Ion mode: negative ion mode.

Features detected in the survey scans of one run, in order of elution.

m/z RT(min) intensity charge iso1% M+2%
636.624 18.08 1.1e1 - - -
652.656 18.09 1.7e1 - - -
465.771 18.09 1.5e1 - - -
375.795 18.09 1.5e1 - - -
172.870 18.10 1.8e1 - - -
685.581 18.10 9.1e0 - - -
412.764 18.10 9.1e0 - - -
479.715 18.10 1.1e1 - - -
162.985 18.11 8.1e0 - - -
420.795 18.12 3.2e1 - - -
658.661 18.12 1.5e1 - - -
605.667 18.12 1.5e1 - - -
335.807 18.12 1.5e1 - - -
843.501 18.13 7.3e0 - - -
782.582 18.13 6.1e0 - - -
480.727 18.14 2.3e1 - - -
484.772 18.14 1.1e1 - - -
530.718 18.14 1.0e1 - - -
134.988 18.14 9.5e0 - - -
218.873 18.15 4.1e1 - - -
334.794 18.15 3.5e1 - - -
424.776 18.15 2.6e1 - - -
144.949 18.15 1.2e1 - - -
497.720 18.15 1.1e1 - - -
152.896 18.16 2.4e1 - - -
250.845 18.16 7.0e0 - - -
716.666 18.16 1.8e1 - - -
657.621 18.16 9.1e0 - - -
421.789 18.17 1.5e1 - - -
303.809 18.17 8.1e0 - - -
500.726 18.17 7.1e0 - - -
289.799 18.17 6.8e0 - - -
116.925 18.18 2.0e1 - - -
136.908 18.18 1.9e1 - - -
710.575 18.18 7.1e0 - - -
186.877 18.19 1.0e1 - - -
332.801 18.19 1.0e1 - - -
498.698 18.19 9.2e0 - - -
788.623 18.19 8.1e0 - - -
617.662 18.19 8.1e0 - - -
234.919 18.19 6.1e0 - - -
129.937 18.19 5.1e0 - - -
671.644 18.20 1.6e1 - - -
101.942 18.20 1.5e1 - - -
116.928 18.21 1.5e1 - - -
129.880 18.21 1.5e1 - - -
626.654 18.21 7.4e0 - - -
134.861 18.21 6.1e0 - - -
416.794 18.21 6.1e0 - - -
697.643 18.22 7.4e0 - - -
577.684 18.22 7.1e0 - - -
178.986 18.23 7.1e0 - - -
722.602 18.23 5.1e0 - - -
180.900 18.24 1.7e1 - - -
716.646 18.24 1.6e1 - - -
191.933 18.24 7.1e0 - - -
621.680 18.24 5.1e0 - - -
417.807 18.24 4.1e0 - - -
352.859 18.25 2.9e1 - - -
408.797 18.25 2.4e1 - - -
100.931 18.25 1.2e1 - - -
144.943 18.25 8.1e0 - - -
118.946 18.25 6.1e0 - - -
188.933 18.26 6.1e0 - - -
564.694 18.27 7.1e0 - - -
103.923 18.28 1.7e1 - - -
492.722 18.28 8.1e0 - - -
671.614 18.28 7.1e0 - - -
158.894 18.28 5.0e0 - - -
645.700 18.28 3.0e0 - - -
521.696 18.30 6.1e0 - - -
484.774 18.30 5.1e0 - - -
104.935 18.31 3.0e0 - - -
217.861 18.32 3.9e1 - - -
162.938 18.32 6.0e0 - - -
152.900 18.33 1.8e1 - - -
419.793 18.33 4.1e0 - - -
531.736 18.34 5.1e0 - - -
218.869 18.35 2.8e1 - - -
206.922 18.35 5.1e0 - - -
685.617 18.35 4.1e0 - - -
178.858 18.35 3.0e0 - - -
307.863 18.37 3.1e1 - - -
115.923 18.37 4.1e0 - - -
263.871 18.38 3.5e1 - - -
145.934 18.38 1.8e1 - - -
206.975 18.38 1.8e1 - - -
150.920 18.38 1.1e1 - - -
134.868 18.38 8.1e0 - - -
224.821 18.38 3.0e0 - - -
432.786 18.38 2.0e0 - - -
183.017 18.39 1.4e1 - - -
408.811 18.39 1.1e1 - - -
105.940 18.39 6.1e0 - - -
117.934 18.40 7.9e0 - - -
572.721 18.40 5.1e0 - - -
442.758 18.40 4.1e0 - - -
687.627 18.41 4.1e0 - - -
336.858 18.42 2.1e1 - - -
116.931 18.42 1.4e1 - - -
130.885 18.42 7.1e0 - - -
101.944 18.42 7.1e0 - - -
118.988 18.42 6.1e0 - - -
172.864 18.42 5.1e0 - - -
307.854 18.43 3.0e1 - - -
217.861 18.43 2.5e1 - - -
333.770 18.43 3.0e0 - - -
103.921 18.43 1.4e1 - - -
178.985 18.43 1.0e1 - - -
160.895 18.43 9.1e0 - - -
138.910 18.43 5.1e0 - - -
571.737 18.43 4.1e0 - - -
657.694 18.43 3.0e0 - - -
322.840 18.44 6.9e0 - - -
260.860 18.45 7.1e0 - - -
132.866 18.45 6.1e0 - - -
128.923 18.45 4.9e0 - - -
188.941 18.45 4.1e0 - - -
114.949 18.45 2.0e0 - - -
636.658 18.45 2.0e0 - - -
656.722 18.46 5.1e0 - - -
598.652 18.46 2.0e0 - - -
180.847 18.47 4.1e0 - - -
564.708 18.47 3.0e0 - - -
234.920 18.48 5.1e0 - - -
161.860 18.48 2.0e0 - - -
162.898 18.49 1.4e1 - - -
134.992 18.49 1.1e1 - - -
146.897 18.49 8.1e0 - - -
616.720 18.49 3.0e0 - - -
481.774 18.49 3.0e0 - - -
410.768 18.49 2.0e0 - - -
206.979 18.49 1.7e1 - - -
151.929 18.49 4.1e0 - - -
699.593 18.49 3.0e0 - - -
351.831 18.49 3.0e0 - - -
152.895 18.50 1.7e1 - - -
168.894 18.50 2.0e0 - - -
214.831 18.50 2.0e0 - - -
436.740 18.51 5.1e0 - - -
761.534 18.51 3.0e0 - - -
196.873 18.51 2.0e0 - - -
103.917 18.52 1.0e1 - - -
262.861 18.53 2.3e1 - - -
174.879 18.53 1.6e1 - - -
143.896 18.53 4.1e0 - - -
663.593 18.53 2.0e0 - - -
352.856 18.54 1.8e1 - - -
290.805 18.54 6.1e0 - - -
260.866 18.54 5.1e0 - - -
474.710 18.54 2.0e0 - - -
671.661 18.54 5.7e0 - - -
171.876 18.54 5.1e0 - - -
647.643 18.54 2.0e0 - - -
537.726 18.55 8.1e0 - - -
646.617 18.55 2.0e0 - - -
129.880 18.56 5.9e0 - - -
183.015 18.57 1.3e1 - - -
150.916 18.57 1.1e1 - - -
178.978 18.58 1.1e1 - - -
117.936 18.58 6.1e0 - - -
234.919 18.58 6.1e0 - - -
115.929 18.58 3.0e0 - - -
630.694 18.58 2.9e0 - - -
453.786 18.59 9.1e0 - - -
560.657 18.59 5.1e0 - - -
611.629 18.59 4.1e0 - - -
512.738 18.59 3.0e0 - - -
548.696 18.59 2.0e0 - - -
164.894 18.60 1.1e1 - - -
171.882 18.60 3.2e0 - - -
401.809 18.60 3.0e0 - - -
177.862 18.60 3.0e0 - - -
145.931 18.60 1.5e1 - - -
118.940 18.61 4.1e0 - - -
156.900 18.62 8.2e0 - - -
366.830 18.62 2.0e0 - - -
118.997 18.63 1.2e1 - - -
129.876 18.63 6.1e0 - - -
539.733 18.63 3.0e0 - - -
103.920 18.65 1.5e1 - - -
159.895 18.65 9.1e0 - - -
157.930 18.65 2.0e0 - - -
544.735 18.65 2.0e0 - - -
118.992 18.65 9.7e0 - - -
320.812 18.65 3.0e0 - - -
178.977 18.66 1.0e1 - - -
105.938 18.66 6.1e0 - - -
523.702 18.66 5.1e0 - - -
132.873 18.66 5.1e0 - - -
308.864 18.67 5.1e0 - - -
191.930 18.67 4.1e0 - - -
103.924 18.68 1.5e1 - - -
118.944 18.68 9.1e0 - - -
173.871 18.69 2.1e1 - - -
455.796 18.69 6.1e0 - - -
180.905 18.69 5.1e0 - - -
129.888 18.69 4.1e0 - - -
516.725 18.69 2.0e0 - - -
217.863 18.70 2.1e1 - - -
